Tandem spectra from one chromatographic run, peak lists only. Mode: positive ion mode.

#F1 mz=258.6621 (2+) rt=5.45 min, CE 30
69.7960 → 13
84.0812 → 8
97.7281 → 6
107.0868 → 4
111.0442 → 4
120.0809 → 100
121.0845 → 9
127.0499 → 7
153.6125 → 7
166.0868 → 15
223.0980 → 6
235.6584 → 32
236.1607 → 7
240.1685 → 13
241.1538 → 5
250.1498 → 9
258.6613 → 25
306.2154 → 16
334.2140 → 10
351.2385 → 21
369.2523 → 36
370.2506 → 5

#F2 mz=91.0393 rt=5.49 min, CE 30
59.0308 → 8
70.0661 → 7
72.0817 → 100
73.0851 → 8
77.0415 → 6
91.0394 → 24

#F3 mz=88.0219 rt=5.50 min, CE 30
69.0706 → 5
70.0661 → 100
72.9987 → 8

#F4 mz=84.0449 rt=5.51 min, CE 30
55.0551 → 2
56.0502 → 19
84.0453 → 100

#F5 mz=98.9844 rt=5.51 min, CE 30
54.0346 → 1
55.0551 → 2
65.9335 → 1
70.0656 → 2
71.0498 → 2
72.0451 → 1
81.0706 → 1
83.0136 → 1
98.9844 → 100

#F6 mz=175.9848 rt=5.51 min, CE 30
88.0220 → 100
114.9569 → 13
115.9641 → 8
116.9728 → 6
117.9799 → 13
130.0324 → 90
131.0360 → 5
132.9667 → 6

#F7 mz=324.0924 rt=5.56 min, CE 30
61.0115 → 26
103.0220 → 7
113.0405 → 4
136.0620 → 7
161.0438 → 4
188.0430 → 16
189.0400 → 100
324.0951 → 9

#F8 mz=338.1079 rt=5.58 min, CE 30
61.0116 → 42
75.0270 → 9
103.0211 → 8
127.0566 → 13
136.0622 → 9
155.0508 → 5
175.0585 → 6
202.0590 → 12
203.0540 → 100
204.0569 → 6
338.1076 → 6

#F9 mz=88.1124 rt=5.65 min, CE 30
56.0506 → 4
70.0661 → 100
72.9987 → 7

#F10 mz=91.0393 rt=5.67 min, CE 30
59.0308 → 10
70.0661 → 6
72.0818 → 100
73.0460 → 7
77.0409 → 5

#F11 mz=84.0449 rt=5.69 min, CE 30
55.0552 → 2
56.0506 → 18
84.0453 → 100

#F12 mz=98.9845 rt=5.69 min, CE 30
55.0191 → 1
56.0506 → 1
70.0661 → 1
71.0498 → 2
79.0549 → 1
81.0706 → 1
82.0296 → 1
83.0136 → 1
98.9844 → 100

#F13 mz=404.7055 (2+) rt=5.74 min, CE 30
71.0862 → 5
71.6563 → 6
72.0817 → 100
97.0290 → 10
104.0533 → 8
117.1025 → 17
129.1023 → 9
147.1125 → 6
149.0230 → 7
200.1386 → 5
211.1074 → 6
218.1503 → 10
228.1310 → 6
263.0892 → 5
319.1977 → 12
346.1675 → 4
450.2361 → 8
581.2734 → 14
692.3051 → 7
709.3369 → 4

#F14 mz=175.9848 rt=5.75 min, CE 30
88.0221 → 100
89.0255 → 4
114.9570 → 16
115.9641 → 8
116.9728 → 7
117.9800 → 13
130.0325 → 87
131.0358 → 6
132.9670 → 6

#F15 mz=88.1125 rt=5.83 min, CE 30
70.0661 → 100
72.9987 → 9

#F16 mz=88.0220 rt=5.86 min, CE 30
69.0705 → 6
70.0661 → 100
72.9986 → 9

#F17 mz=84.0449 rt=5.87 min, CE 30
55.0551 → 2
56.0506 → 19
84.0453 → 100

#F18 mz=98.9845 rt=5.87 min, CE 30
55.0551 → 1
70.0661 → 1
71.0498 → 1
72.0451 → 1
81.0706 → 1
82.0296 → 1
83.0861 → 1
98.9844 → 100

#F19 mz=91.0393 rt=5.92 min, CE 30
59.0308 → 7
70.0661 → 6
71.9026 → 5
72.0816 → 100
73.0851 → 5

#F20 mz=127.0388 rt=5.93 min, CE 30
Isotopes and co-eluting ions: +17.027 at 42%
55.0551 → 3
77.8762 → 2
81.0706 → 6
82.0655 → 8
83.0861 → 4
84.0812 → 4
85.0652 → 3
109.0656 → 4
113.0191 → 3
122.9741 → 2
127.0390 → 100

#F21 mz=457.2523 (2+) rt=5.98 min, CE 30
70.0661 → 14
71.2183 → 9
72.0817 → 18
84.0453 → 9
86.0969 → 100
102.0551 → 6
129.1023 → 20
183.1140 → 42
185.1641 → 6
201.1223 → 50
202.1270 → 4
211.1074 → 8
226.1185 → 27
229.1179 → 7
240.1341 → 9
298.1411 → 18
315.1685 → 76
316.1688 → 8
443.2598 → 14
572.3052 → 16
573.3145 → 5
685.3777 → 5

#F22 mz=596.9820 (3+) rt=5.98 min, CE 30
129.1023 → 30
136.0612 → 60
171.1130 → 21
187.1447 → 100
195.5621 → 10
230.1509 → 11
438.2399 → 12
519.2876 → 13
521.9918 → 10
688.8625 → 10
689.3601 → 16
739.3752 → 12
739.8903 → 11
776.3858 → 24
787.8997 → 18
788.4033 → 12
905.4243 → 20
906.4329 → 13
1018.5127 → 17
1119.5844 → 13
1248.6127 → 23
1280.5121 → 11

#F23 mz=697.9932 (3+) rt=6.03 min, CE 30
157.0961 → 73
195.0882 → 43
266.1264 → 82
436.2368 → 43
493.2601 → 49
507.2777 → 49
592.3278 → 51
663.3571 → 63
664.3629 → 37
684.2558 → 35
762.4398 → 100
763.4391 → 45
813.2907 → 37
846.8987 → 46
890.4951 → 51
902.4343 → 53
914.3529 → 44
915.3765 → 35
966.9452 → 45
967.4302 → 50
1019.5308 → 36
1020.5195 → 42

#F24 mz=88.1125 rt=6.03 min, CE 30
70.0661 → 100
72.9987 → 7

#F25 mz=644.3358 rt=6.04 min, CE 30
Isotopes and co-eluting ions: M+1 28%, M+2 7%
69.8801 → 18
70.0661 → 6
86.0969 → 9
87.0565 → 6
112.0870 → 5
114.0548 → 15
158.0925 → 4
175.1199 → 44
228.0979 → 42
269.1245 → 5
287.1368 → 6
296.1582 → 6
312.1550 → 3
313.1877 → 18
341.1816 → 14
400.2202 → 6
417.2463 → 4
427.2357 → 3
514.2627 → 7
610.2818 → 3
626.3202 → 4
644.3314 → 100

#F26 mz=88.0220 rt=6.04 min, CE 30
69.0705 → 6
70.0661 → 100
72.9988 → 9

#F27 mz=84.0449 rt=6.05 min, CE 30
55.0552 → 2
56.0506 → 18
71.9530 → 1
84.0453 → 100

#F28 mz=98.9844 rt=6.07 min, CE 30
53.0397 → 1
55.0551 → 1
56.0506 → 1
58.0659 → 1
70.0661 → 1
71.0498 → 2
81.0706 → 1
83.0861 → 2
98.9844 → 100

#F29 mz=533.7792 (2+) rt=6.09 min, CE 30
74.0607 → 14
84.0812 → 36
87.0557 → 21
129.1023 → 13
136.0757 → 100
141.0658 → 8
165.0544 → 21
182.0823 → 33
198.0894 → 7
216.0991 → 18
237.0894 → 7
262.0682 → 8
279.0955 → 17
296.1243 → 15
315.1634 → 12
334.1445 → 7
415.2648 → 8
443.2597 → 15
444.2705 → 7
542.3347 → 23
613.3677 → 16
886.4764 → 11

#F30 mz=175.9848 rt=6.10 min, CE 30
88.0221 → 100
114.9569 → 11
115.9640 → 7
116.9726 → 6
117.9798 → 10
130.0324 → 84
131.0357 → 6
132.9669 → 5

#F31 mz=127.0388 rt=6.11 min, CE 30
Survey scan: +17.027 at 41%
55.0551 → 5
56.0219 → 3
71.0498 → 3
81.0706 → 7
82.0655 → 11
83.0861 → 7
84.0812 → 3
85.0518 → 4
100.0759 → 3
109.0289 → 5
113.0191 → 4
127.0392 → 100

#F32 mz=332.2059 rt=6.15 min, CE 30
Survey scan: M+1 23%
58.0659 → 31
86.0977 → 34
88.0769 → 76
98.9844 → 100
126.1044 → 26
149.0610 → 28
169.0868 → 31
171.2086 → 26
192.1523 → 29
219.0823 → 42

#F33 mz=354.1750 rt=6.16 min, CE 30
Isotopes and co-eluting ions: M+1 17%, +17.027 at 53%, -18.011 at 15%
114.0551 → 6
160.0601 → 100

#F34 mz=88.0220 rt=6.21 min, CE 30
69.0707 → 6
69.8791 → 5
70.0661 → 100
72.9987 → 8

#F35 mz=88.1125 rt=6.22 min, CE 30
70.0661 → 100
72.9986 → 7

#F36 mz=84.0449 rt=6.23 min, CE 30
55.0551 → 4
56.0506 → 19
71.9524 → 1
84.0453 → 100

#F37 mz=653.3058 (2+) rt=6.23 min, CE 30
102.0550 → 26
130.0509 → 12
148.0612 → 29
185.0563 → 16
203.0651 → 9
215.1025 → 13
217.0816 → 10
245.0759 → 30
263.0888 → 51
571.3407 → 11
686.3698 → 33
687.3747 → 11
815.4117 → 29
816.4070 → 11
916.4603 → 30
917.4551 → 10
944.4549 → 100
945.4788 → 30
1015.5389 → 33
1016.5253 → 14
1043.5167 → 17
1158.5551 → 8

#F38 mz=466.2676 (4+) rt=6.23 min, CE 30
129.1026 → 100
130.0859 → 19
147.1125 → 15
368.1447 → 15
380.6756 → 15
478.9299 → 16
610.9973 → 17
631.8420 → 19
672.8896 → 15
686.4340 → 19
687.3902 → 23
688.2114 → 15
695.8951 → 36
696.3829 → 25
971.0936 → 18
1324.8752 → 17
1631.2435 → 18

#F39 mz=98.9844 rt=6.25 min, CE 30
55.0551 → 1
56.0502 → 1
57.9356 → 1
70.0661 → 1
71.0498 → 2
72.0451 → 1
80.0998 → 1
81.0706 → 1
83.0861 → 1
98.9844 → 100

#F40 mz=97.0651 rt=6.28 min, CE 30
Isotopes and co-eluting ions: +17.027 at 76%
55.0191 → 5
67.0551 → 5
69.0341 → 8
72.9029 → 5
79.0549 → 9
97.0651 → 100

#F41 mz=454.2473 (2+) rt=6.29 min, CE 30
69.0706 → 5
84.0811 → 7
86.0969 → 100
87.1002 → 4
129.1022 → 30
136.0757 → 51
204.1340 → 18
242.1870 → 5
244.0927 → 18
249.1581 → 22
278.1120 → 6
315.1313 → 24
317.2162 → 5
407.1584 → 5
461.1679 → 4
478.1969 → 5
631.3472 → 5
794.4087 → 5

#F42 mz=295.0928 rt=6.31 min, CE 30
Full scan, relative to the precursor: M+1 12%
120.0448 → 44
166.0866 → 2
176.0579 → 35
295.0927 → 100

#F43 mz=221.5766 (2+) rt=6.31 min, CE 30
84.0454 → 18
102.0554 → 10
120.0450 → 7
130.0494 → 31
148.0511 → 100
148.5532 → 15
161.0965 → 5
176.0564 → 5
295.0929 → 48
296.0951 → 5
313.1039 → 9

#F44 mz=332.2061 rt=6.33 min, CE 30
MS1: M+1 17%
88.0769 → 69
98.9853 → 100
123.0815 → 27
127.0757 → 31
140.1439 → 33
169.0868 → 66
177.0683 → 56
264.9282 → 27
287.0815 → 41

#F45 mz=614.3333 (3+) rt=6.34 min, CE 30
136.0608 → 20
158.1302 → 8
165.2939 → 8
189.0502 → 9
199.1806 → 14
281.6602 → 9
316.2168 → 9
456.9426 → 16
549.9172 → 16
570.8487 → 13
571.3406 → 10
571.8201 → 21
628.3766 → 17
684.8990 → 100
685.4081 → 85
685.9055 → 39
783.4715 → 13
838.9144 → 13
911.9974 → 10
1161.3652 → 12
1175.3798 → 10
1204.6960 → 10

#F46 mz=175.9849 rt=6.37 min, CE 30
88.0221 → 100
114.9569 → 18
115.9642 → 9
116.9727 → 8
117.9799 → 14
130.0325 → 87
131.0360 → 5
132.9668 → 7
161.9707 → 4

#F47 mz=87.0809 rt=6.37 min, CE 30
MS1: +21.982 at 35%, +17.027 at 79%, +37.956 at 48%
56.0506 → 6
69.0706 → 38
70.0661 → 100
72.9988 → 14

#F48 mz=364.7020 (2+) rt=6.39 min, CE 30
70.0661 → 53
84.0819 → 8
116.0707 → 100
120.0809 → 19
152.0570 → 8
185.0805 → 9
210.6369 → 6
240.6538 → 14
271.1796 → 7
284.1689 → 18
293.1741 → 8
307.1730 → 15
316.1795 → 10
351.2377 → 7
364.7054 → 7
470.3121 → 16
498.3068 → 8
541.3447 → 20
602.6329 → 6
613.3398 → 44
614.3342 → 12
631.3458 → 24

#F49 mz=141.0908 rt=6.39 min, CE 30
56.9431 → 29
68.9000 → 21
69.8785 → 68
72.9378 → 48
86.0961 → 19
90.9480 → 30
99.0816 → 26
113.9638 → 100
131.9751 → 24

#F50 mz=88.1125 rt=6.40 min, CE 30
70.0661 → 100
72.9987 → 9

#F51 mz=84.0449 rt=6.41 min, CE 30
55.0551 → 2
56.0502 → 20
84.0453 → 100

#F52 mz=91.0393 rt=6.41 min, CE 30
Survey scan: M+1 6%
59.0308 → 10
70.0661 → 7
72.0817 → 100
73.0466 → 7
77.0409 → 9

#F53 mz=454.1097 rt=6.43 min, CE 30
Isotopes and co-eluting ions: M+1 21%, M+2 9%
74.0246 → 21
86.0969 → 9
129.1023 → 4
151.9842 → 45
203.0816 → 100
204.0845 → 5

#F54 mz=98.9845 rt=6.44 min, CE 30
55.0551 → 1
57.0345 → 1
58.0298 → 1
70.0661 → 1
70.8809 → 1
71.0498 → 2
81.0706 → 2
82.0296 → 1
83.0136 → 1
98.9844 → 100

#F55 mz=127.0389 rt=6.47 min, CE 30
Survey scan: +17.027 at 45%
53.0394 → 5
56.9651 → 3
71.0498 → 3
81.0706 → 7
82.0655 → 5
84.0812 → 4
85.0511 → 6
92.8921 → 3
101.0255 → 4
109.0289 → 9
113.0191 → 7
127.0392 → 100

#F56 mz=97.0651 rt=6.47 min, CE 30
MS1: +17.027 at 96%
55.0187 → 6
68.0503 → 6
69.0456 → 14
70.0656 → 6
75.0732 → 5
79.0549 → 12
97.0653 → 100

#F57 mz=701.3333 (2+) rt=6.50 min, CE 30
133.0616 → 100
173.0550 → 17
186.0877 → 32
232.1302 → 38
288.0805 → 14
407.2055 → 10
470.2714 → 12
585.2968 → 94
586.3035 → 23
698.3774 → 46
699.3906 → 15
813.4089 → 79
814.4247 → 33
870.4261 → 20
985.4708 → 61
986.4696 → 27
1042.4865 → 33
1142.5431 → 50
1143.5547 → 18
1170.5286 → 73
1171.5361 → 39
1241.6122 → 12

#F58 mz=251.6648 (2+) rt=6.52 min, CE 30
84.0811 → 26
86.0969 → 100
87.1004 → 5
98.9845 → 28
101.1074 → 6
102.0551 → 5
129.1022 → 72
130.0508 → 5
148.0614 → 9
197.1645 → 5
242.1872 → 9
261.1452 → 6
389.2423 → 19
390.2425 → 5

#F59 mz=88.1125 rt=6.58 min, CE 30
70.0661 → 100
72.9987 → 9

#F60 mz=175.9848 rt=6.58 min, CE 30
88.0221 → 100
114.9569 → 17
115.9642 → 9
116.9728 → 8
117.9799 → 17
130.0325 → 87
131.0356 → 7
132.9665 → 6
161.9709 → 4

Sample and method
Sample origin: Homo sapiens
Acquired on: Agilent 6545 QTOF
Extract: 80% methanol
Strain: MDA-MB-231
Genotype: KDM2B knockdown (shKDM2B)
Material: breast cancer cells
Sample: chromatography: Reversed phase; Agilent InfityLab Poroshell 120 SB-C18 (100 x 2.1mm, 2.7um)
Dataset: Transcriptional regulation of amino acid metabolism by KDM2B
